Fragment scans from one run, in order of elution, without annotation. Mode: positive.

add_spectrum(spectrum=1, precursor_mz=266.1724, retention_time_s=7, data={98.9745: 3, 115.0720: 2, 121.0259: 5, 122.0301: 5, 149.0195: 85, 150.0222: 100, 164.9498: 17, 165.0011: 11, 181.0100: 2, 182.9594: 6, 183.0102: 4, 192.0671: 2, 192.9557: 14, 206.0840: 5, 249.1659: 6})

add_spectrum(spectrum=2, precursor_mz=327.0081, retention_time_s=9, data={77.0381: 11, 98.9822: 100, 128.9502: 6, 146.9139: 3, 149.0177: 4, 151.0502: 7, 152.0585: 46, 153.0661: 29, 168.0529: 19, 171.0753: 5, 174.9878: 70, 187.0245: 4, 215.0207: 61, 227.0804: 5, 228.0888: 18, 229.0952: 8, 233.0308: 32, 250.9941: 59, 251.0414: 35, 267.0589: 4})

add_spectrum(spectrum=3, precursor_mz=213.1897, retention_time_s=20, data={55.0573: 5, 67.0570: 5, 77.0434: 3, 88.1123: 100, 91.0542: 4, 107.0561: 3, 111.0470: 5, 122.0623: 3, 125.0637: 2, 125.0947: 2, 127.0853: 11, 135.0435: 5, 137.0682: 10, 149.0939: 3, 151.0641: 3, 152.0688: 3, 167.0460: 3, 167.0793: 7, 168.0641: 3, 171.1119: 3, 178.1209: 3, 195.0742: 10, 195.1021: 7, 195.1383: 7, 196.0610: 4, 196.0827: 4, 196.1208: 7, 213.1894: 13})

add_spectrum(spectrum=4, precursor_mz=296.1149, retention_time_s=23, data={96.9218: 13, 98.9173: 8, 112.8948: 10, 114.8926: 100, 116.8898: 97, 136.9387: 15, 137.9447: 4, 138.9370: 12, 149.0226: 6, 166.0145: 2, 180.0966: 6, 184.0203: 2, 214.8338: 3, 214.8647: 4, 222.9042: 4, 236.9932: 11, 238.8781: 10})

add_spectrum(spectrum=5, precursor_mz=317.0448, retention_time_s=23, data={136.9398: 100, 218.9426: 37, 234.9169: 18})

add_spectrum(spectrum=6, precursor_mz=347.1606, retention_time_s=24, data={100.9150: 8, 112.8955: 18, 114.8916: 31, 116.8914: 4, 136.9383: 23, 151.9509: 22, 165.9663: 5, 166.9492: 100, 182.9660: 6, 191.9802: 6, 218.9398: 6, 248.7816: 8, 248.9515: 12, 249.0287: 7, 249.0552: 8, 249.0861: 11, 249.9267: 7, 264.7525: 9, 264.9240: 11, 264.9422: 7, 265.0238: 6, 265.0597: 9, 265.0835: 6, 270.8291: 13, 272.8262: 17, 315.1328: 14, 329.1431: 4, 347.1575: 39})

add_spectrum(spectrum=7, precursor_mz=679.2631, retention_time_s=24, data={136.9391: 49, 138.9370: 30, 218.9419: 53, 234.9162: 35, 236.9125: 28, 268.9988: 20, 292.8760: 20, 294.8699: 19, 300.9454: 34, 302.9432: 31, 316.9190: 68, 317.9222: 22, 318.9201: 100, 332.8958: 22, 334.8921: 25, 400.9228: 22, 416.8976: 27, 480.9269: 25, 482.9280: 37, 483.7625: 19, 496.8970: 28, 498.9014: 42, 499.9029: 25, 515.0148: 18, 578.9028: 19, 580.9030: 91, 581.9053: 51, 679.2640: 30})

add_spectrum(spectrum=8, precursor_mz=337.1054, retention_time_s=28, data={94.9295: 2, 96.9257: 2, 112.8938: 1, 119.0815: 1, 136.9388: 9, 136.9716: 1, 138.9368: 30, 140.9356: 10, 172.9046: 2, 176.8724: 3, 178.8719: 5, 178.8883: 1, 179.9744: 1, 192.9062: 2, 194.8916: 1, 194.9016: 2, 220.8832: 1, 236.9152: 19, 237.9151: 2, 238.8838: 1, 238.9124: 18, 255.0952: 1, 277.2136: 2, 292.8812: 3, 305.1364: 1, 319.2420: 2, 337.1038: 100})

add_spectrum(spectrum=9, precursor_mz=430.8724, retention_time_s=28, data={136.9391: 84, 176.8754: 2, 234.9168: 100, 235.0583: 3, 251.0314: 4, 332.8946: 70, 430.8693: 5})

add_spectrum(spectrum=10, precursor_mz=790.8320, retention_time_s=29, data={136.9391: 31, 176.8750: 55, 218.9432: 22, 234.9169: 44, 316.9181: 69, 332.8938: 62, 378.8516: 16, 398.9276: 17, 414.8944: 21, 496.8889: 19, 496.9092: 30, 512.8757: 68, 529.0919: 19, 594.7968: 48, 594.8765: 100, 595.0662: 20, 595.1144: 25, 595.1469: 31, 610.8575: 39, 692.7675: 41, 692.8502: 60, 692.9041: 16, 692.9784: 16, 693.0875: 33, 693.1085: 16, 693.2949: 25, 731.0368: 17, 760.7668: 23})

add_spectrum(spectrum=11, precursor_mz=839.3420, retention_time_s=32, data={425.1352: 32, 453.1671: 100, 839.3398: 11})

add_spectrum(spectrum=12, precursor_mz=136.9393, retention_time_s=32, data={92.0587: 5, 136.9394: 100})

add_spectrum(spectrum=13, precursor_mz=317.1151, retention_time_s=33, data={98.9749: 1, 131.0848: 2, 136.9396: 63, 149.0952: 1, 159.0789: 2, 167.1068: 1, 173.1388: 1, 187.1131: 1, 189.1179: 1, 196.9521: 6, 218.9428: 28, 234.9148: 11, 235.0480: 4, 256.9625: 2, 256.9734: 2, 257.2065: 2, 282.2124: 3, 299.1951: 2, 317.1148: 100})

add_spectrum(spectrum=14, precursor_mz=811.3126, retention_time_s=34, data={397.1231: 9, 397.1635: 7, 397.2022: 10, 397.2344: 7, 425.1368: 100, 437.1896: 3, 437.2035: 4, 453.1706: 51, 713.0541: 10, 811.3043: 14})

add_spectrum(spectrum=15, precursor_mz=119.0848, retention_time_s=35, data={50.0177: 3, 51.0267: 9, 51.0354: 4, 53.0408: 4, 53.0528: 3, 59.0510: 3, 59.0637: 1, 63.0251: 1, 65.0411: 16, 67.0560: 1, 77.0401: 25, 78.0464: 13, 78.0579: 2, 79.0576: 7, 89.0378: 2, 91.0560: 42, 92.0580: 2, 93.0737: 6, 102.0526: 3, 103.0558: 18, 104.0632: 6, 115.0535: 14, 117.0705: 11, 119.0867: 100})

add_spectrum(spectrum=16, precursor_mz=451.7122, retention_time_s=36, data={239.1487: 4, 417.2490: 5, 434.3077: 30, 437.1887: 100})

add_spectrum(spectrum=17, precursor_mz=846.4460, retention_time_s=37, data={119.0862: 13, 135.0809: 3, 281.1391: 6, 415.2122: 100, 432.2385: 54, 846.4421: 23})

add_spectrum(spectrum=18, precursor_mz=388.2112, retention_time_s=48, data={83.0495: 3, 175.0143: 35, 176.0181: 17, 228.0487: 3, 231.0751: 3, 232.0801: 5, 275.0669: 5, 276.0712: 6, 314.1213: 3, 315.1286: 10, 331.1307: 26, 332.1334: 100, 371.1883: 11, 371.2357: 3, 371.3169: 3})

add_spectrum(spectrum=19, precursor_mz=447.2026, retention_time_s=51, data={119.0839: 2, 120.0881: 1, 133.0996: 1, 134.1047: 1, 135.0806: 1, 143.0845: 1, 147.1190: 2, 165.0295: 12, 175.0147: 1, 241.0611: 4, 297.1243: 7, 331.1311: 4, 353.1870: 18, 365.1358: 3, 387.1920: 4, 391.1443: 10, 430.2292: 9, 447.2061: 100})

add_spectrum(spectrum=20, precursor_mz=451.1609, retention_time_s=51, data={83.0487: 1, 117.0091: 2, 119.0850: 1, 147.0194: 1, 165.0296: 4, 175.0146: 8, 181.0247: 1, 227.0465: 2, 231.0790: 2, 275.0684: 5, 287.1377: 1, 313.1177: 3, 317.1041: 1, 321.0260: 2, 331.1300: 25, 337.1176: 4, 339.0394: 3, 369.1832: 1, 377.0914: 12, 387.1924: 10, 391.1666: 7, 395.1005: 30, 410.1768: 2, 433.1550: 10, 433.2969: 1, 434.1791: 1, 451.1652: 100})

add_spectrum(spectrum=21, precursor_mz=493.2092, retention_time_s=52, data={83.0484: 2, 88.1114: 2, 117.0093: 2, 165.0303: 5, 175.0146: 8, 181.0257: 2, 231.0782: 2, 275.0679: 4, 313.1194: 2, 321.0287: 3, 331.1306: 34, 339.0381: 3, 377.0920: 15, 387.1926: 15, 395.1021: 32, 433.1547: 28, 448.2068: 3, 451.1650: 91, 476.3039: 3, 493.2141: 100})

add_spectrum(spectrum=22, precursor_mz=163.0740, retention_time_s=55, data={51.0261: 8, 53.0404: 6, 77.0397: 58, 105.0334: 100, 163.0751: 68})

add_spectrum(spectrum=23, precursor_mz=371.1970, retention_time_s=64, data={57.0719: 4, 59.0618: 57, 85.0649: 3, 101.0597: 3, 111.0429: 2, 129.0544: 16, 133.0671: 3, 147.0636: 5, 157.1010: 7, 175.0143: 33, 185.1307: 7, 221.1513: 3, 231.0778: 3, 241.0586: 2, 241.1805: 6, 259.0732: 7, 259.1899: 2, 268.2641: 8, 289.1520: 1, 289.1754: 4, 311.1859: 2, 315.1352: 67, 336.2943: 2, 353.2615: 4, 354.1982: 4, 355.0938: 2, 355.2203: 2, 371.1985: 100})

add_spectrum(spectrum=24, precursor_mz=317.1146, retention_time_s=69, data={57.0400: 1, 57.0715: 1, 67.0555: 1, 71.0877: 1, 95.0881: 2, 98.9733: 1, 109.1000: 1, 123.1156: 2, 124.1245: 2, 155.1417: 1, 176.1480: 1, 180.1849: 1, 236.2450: 2, 240.2047: 1, 246.2307: 4, 253.1946: 1, 256.2614: 1, 256.9629: 22, 264.2418: 8, 274.9707: 5, 274.9809: 1, 281.2718: 2, 282.2510: 27, 299.1997: 2, 300.2045: 4, 300.2614: 16, 317.1147: 100})

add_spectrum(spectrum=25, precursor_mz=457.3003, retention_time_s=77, data={59.0619: 27, 59.0686: 9, 119.0850: 13, 133.1014: 20, 157.1403: 4, 161.1308: 19, 197.1289: 2, 337.2047: 12, 374.9299: 10, 399.2511: 13, 457.2961: 100})

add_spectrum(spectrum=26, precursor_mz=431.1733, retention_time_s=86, data={147.1147: 3, 159.0810: 2, 161.0397: 1, 184.0679: 1, 193.0471: 2, 205.0419: 2, 209.0551: 2, 215.1424: 3, 223.0511: 10, 240.1004: 1, 243.0160: 3, 251.1871: 6, 271.2054: 6, 273.1779: 3, 279.1151: 5, 280.1525: 4, 292.1541: 2, 311.2398: 2, 319.0494: 4, 335.1798: 8, 343.2680: 1, 344.1995: 4, 371.2060: 4, 371.2739: 2, 375.1133: 13, 386.2980: 2, 414.2718: 2, 431.1762: 100})

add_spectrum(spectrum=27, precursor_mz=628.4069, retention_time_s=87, data={104.1076: 3, 184.0711: 8, 484.2590: 5, 533.2687: 2, 543.3213: 15, 552.3489: 5, 568.3701: 10, 570.3546: 100, 628.4153: 14})

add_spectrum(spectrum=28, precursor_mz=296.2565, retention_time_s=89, data={57.0346: 3, 69.0687: 3, 86.0706: 2, 95.0866: 3, 121.0286: 3, 123.1152: 5, 133.0669: 3, 149.0233: 100, 150.0258: 4, 150.0336: 2, 166.0078: 3, 167.0376: 4, 184.0182: 4, 205.0866: 21, 240.0803: 9, 279.1564: 18, 279.1706: 9, 279.2371: 6, 296.2571: 31})

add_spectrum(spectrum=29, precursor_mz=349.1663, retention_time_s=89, data={71.0940: 4, 89.0606: 5, 133.0846: 10, 149.0307: 5, 159.1172: 3, 177.0889: 3, 177.1265: 3, 195.1216: 16, 226.8678: 6, 244.8863: 14, 254.1985: 4, 254.9078: 4, 257.1016: 6, 267.1638: 100, 271.2141: 6, 275.1013: 4, 282.2516: 9, 285.1713: 16, 286.8929: 15, 303.1990: 7, 308.1889: 9, 331.1662: 9, 331.2022: 9, 331.2433: 16, 331.2584: 7, 331.9517: 12, 332.9375: 9})

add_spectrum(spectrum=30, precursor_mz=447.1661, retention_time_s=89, data={57.0712: 1, 83.0509: 1, 147.0212: 1, 147.1172: 4, 149.0229: 1, 177.0301: 2, 213.1602: 1, 215.1421: 1, 223.0517: 5, 241.0617: 1, 259.0122: 6, 267.1631: 36, 271.2053: 2, 279.1132: 2, 285.1724: 13, 297.1283: 1, 303.1865: 2, 327.1852: 10, 327.2188: 5, 327.2382: 1, 335.0472: 3, 335.1788: 3, 345.1940: 4, 345.2345: 3, 387.1856: 2, 387.2414: 2, 391.1078: 9, 447.1708: 100})

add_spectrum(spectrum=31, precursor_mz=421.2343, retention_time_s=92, data={121.0997: 2, 129.0173: 1, 185.0829: 2, 256.9655: 2, 256.9992: 8, 271.1643: 2, 274.9664: 1, 275.0050: 3, 301.2027: 6, 317.1774: 1, 335.1807: 7, 338.9706: 22, 339.1703: 2, 361.1760: 40, 361.2674: 3, 389.3084: 3, 403.2683: 1, 403.3273: 2, 421.2353: 100})

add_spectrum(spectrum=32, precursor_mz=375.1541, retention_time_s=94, data={119.0850: 14, 121.0278: 7, 129.0701: 5, 129.0898: 10, 130.0943: 11, 130.0992: 2, 141.0696: 8, 142.0759: 69, 149.0227: 68, 157.0996: 91, 173.0564: 100, 203.1444: 9, 220.2126: 3, 225.0897: 53, 256.9646: 17, 274.1711: 5, 274.9789: 11, 288.9523: 4, 317.1793: 18, 326.2394: 4, 340.2619: 4})

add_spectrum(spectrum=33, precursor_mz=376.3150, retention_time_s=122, data={149.0210: 1, 159.0630: 1, 184.0752: 2, 214.9530: 2, 256.9655: 14, 274.9754: 6, 292.2315: 1, 335.0351: 2, 335.1669: 1, 341.2871: 1, 376.3196: 100})

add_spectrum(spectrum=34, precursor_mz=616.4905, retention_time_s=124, data={86.0708: 1, 89.0618: 3, 104.1031: 2, 105.1099: 1, 133.0851: 5, 134.0893: 1, 177.1096: 3, 222.1457: 1, 415.2487: 2, 415.2680: 1, 416.2594: 8, 417.2596: 10, 451.2217: 3, 473.2667: 3, 474.2674: 2, 475.2653: 2, 532.3370: 4, 534.3462: 4, 534.3642: 2, 554.3142: 1, 556.3129: 6, 557.3121: 1, 558.3488: 1, 581.4041: 2, 599.4487: 6, 599.4736: 2, 614.4962: 2, 616.4927: 100})

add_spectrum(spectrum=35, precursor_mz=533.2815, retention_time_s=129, data={104.1069: 12, 105.1101: 3, 119.0850: 48, 120.0886: 27, 121.0915: 4, 133.0638: 9, 134.0670: 5, 146.9806: 5, 237.1621: 4, 308.1230: 2, 309.1235: 3, 327.2912: 2, 328.2937: 7, 398.2037: 2, 399.2051: 5, 412.1840: 3, 413.1867: 5, 473.2634: 17, 474.2685: 100})

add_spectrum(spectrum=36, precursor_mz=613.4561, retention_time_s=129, data={104.1068: 8, 184.0731: 2, 295.1954: 2, 528.3445: 2, 531.1666: 4, 553.1071: 6, 553.2559: 100, 553.4470: 2, 571.1140: 2, 613.4578: 53})

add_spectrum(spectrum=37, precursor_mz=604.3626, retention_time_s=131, data={74.0977: 13, 119.0847: 1, 146.9828: 1, 219.1768: 1, 263.1259: 1, 341.3072: 2, 368.1539: 1, 411.1824: 1, 441.3174: 1, 487.2798: 7, 531.2717: 3, 544.3420: 1, 546.3522: 12, 569.3240: 1, 604.3658: 100})

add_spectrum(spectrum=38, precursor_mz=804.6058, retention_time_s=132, data={89.0592: 1, 133.0847: 3, 177.1109: 2, 221.1379: 1, 309.1934: 1, 503.3056: 1, 547.3332: 1, 591.3602: 13, 721.5043: 1, 787.5824: 2, 804.6081: 100})

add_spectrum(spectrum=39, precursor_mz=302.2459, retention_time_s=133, data={139.1126: 1, 163.0747: 1, 184.0781: 1, 235.2057: 1, 240.0984: 1, 253.2170: 2, 257.2531: 1, 285.2425: 1, 302.2457: 100})

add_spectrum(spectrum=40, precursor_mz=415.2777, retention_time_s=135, data={119.0850: 5, 295.1952: 100, 313.2054: 36, 331.2187: 4, 355.2160: 8, 355.2523: 5, 373.2282: 2, 415.2836: 23})

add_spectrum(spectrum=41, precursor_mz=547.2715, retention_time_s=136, data={86.0972: 2, 146.9809: 28, 147.9842: 3, 341.3052: 9, 342.3097: 32, 487.2823: 16, 487.4009: 2, 488.2852: 100, 547.2729: 9})

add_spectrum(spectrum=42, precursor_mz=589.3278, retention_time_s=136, data={59.0620: 20, 531.2734: 1, 553.2593: 1, 587.5558: 1, 589.3314: 100})

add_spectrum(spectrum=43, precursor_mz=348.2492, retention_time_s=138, data={95.0881: 2, 98.9847: 7, 151.0635: 1, 186.0797: 2, 220.1257: 5, 235.1429: 1, 253.0012: 2, 286.8982: 5, 307.1931: 1, 313.2740: 7, 314.9242: 4, 331.1484: 10, 331.1675: 1, 331.1932: 1, 331.2895: 3, 331.9539: 1, 348.2508: 100})

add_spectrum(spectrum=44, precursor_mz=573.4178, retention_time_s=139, data={86.0985: 1, 146.9796: 4, 256.9635: 1, 261.0423: 3, 317.1823: 1, 341.3065: 11, 453.1854: 40, 471.1957: 17, 487.2887: 3, 513.2167: 5, 513.2927: 4, 514.2979: 2, 546.3532: 3, 573.4191: 100})

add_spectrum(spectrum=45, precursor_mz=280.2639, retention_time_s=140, data={81.0707: 2, 95.0855: 3, 121.0286: 6, 122.0313: 4, 149.0229: 98, 150.0264: 100, 205.0851: 4, 206.0895: 13, 245.2264: 7, 263.2375: 16, 280.2641: 30})

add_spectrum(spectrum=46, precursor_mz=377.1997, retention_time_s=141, data={89.0593: 8, 98.9765: 3, 133.0851: 4, 177.1106: 3, 195.1228: 15, 214.9513: 5, 217.0563: 4, 256.9643: 100, 261.0423: 4, 274.9749: 15, 279.0522: 4, 289.2733: 2, 295.1962: 26, 313.2040: 10, 317.0249: 3, 317.1837: 6, 335.0276: 3, 336.1868: 5, 377.1975: 90})

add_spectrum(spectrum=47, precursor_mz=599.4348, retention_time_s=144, data={104.1061: 8, 217.0524: 5, 219.1722: 5, 235.0638: 5, 261.0439: 16, 279.0542: 10, 321.2086: 9, 339.2173: 5, 377.0872: 6, 447.2149: 3, 460.2216: 3, 470.2383: 4, 479.1979: 8, 497.2100: 3, 507.2976: 4, 510.7799: 6, 517.3510: 4, 524.3715: 8, 531.2902: 3, 539.1313: 4, 539.1940: 15, 539.3019: 7, 539.3392: 4, 562.3271: 8, 563.3268: 3, 582.2446: 3, 597.4114: 4, 599.4338: 100})

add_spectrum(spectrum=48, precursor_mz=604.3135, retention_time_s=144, data={104.1073: 5, 321.2113: 29, 322.2148: 25, 339.2213: 10, 340.2248: 8, 341.3106: 2, 487.2812: 52, 546.3561: 93, 604.3135: 100})

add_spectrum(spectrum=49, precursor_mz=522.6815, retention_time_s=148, data={59.0627: 7, 86.0981: 5, 88.1149: 2, 104.1068: 16, 124.9998: 6, 184.0726: 100, 258.1125: 5, 327.1980: 3, 339.2853: 6, 403.2136: 29, 403.2373: 2, 504.3455: 27, 505.3427: 3, 506.3633: 4, 520.6800: 10})

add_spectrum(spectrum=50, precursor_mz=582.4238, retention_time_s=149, data={104.1074: 3, 184.0728: 14, 300.2895: 3, 441.7651: 11, 506.3583: 6, 524.3724: 100, 582.4238: 9})

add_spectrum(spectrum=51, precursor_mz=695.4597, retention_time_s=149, data={59.0618: 3, 104.1067: 9, 184.0726: 2, 262.0806: 4, 384.1846: 3, 412.7067: 2, 487.2777: 2, 506.2874: 2, 524.7940: 3, 546.3538: 3, 554.3381: 100, 554.8408: 35, 562.3184: 5, 605.1914: 8, 661.2252: 4, 695.4662: 36})

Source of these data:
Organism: Ovis aries
Dose: low
Treatment: gestational BPA
Material: plasma
Title: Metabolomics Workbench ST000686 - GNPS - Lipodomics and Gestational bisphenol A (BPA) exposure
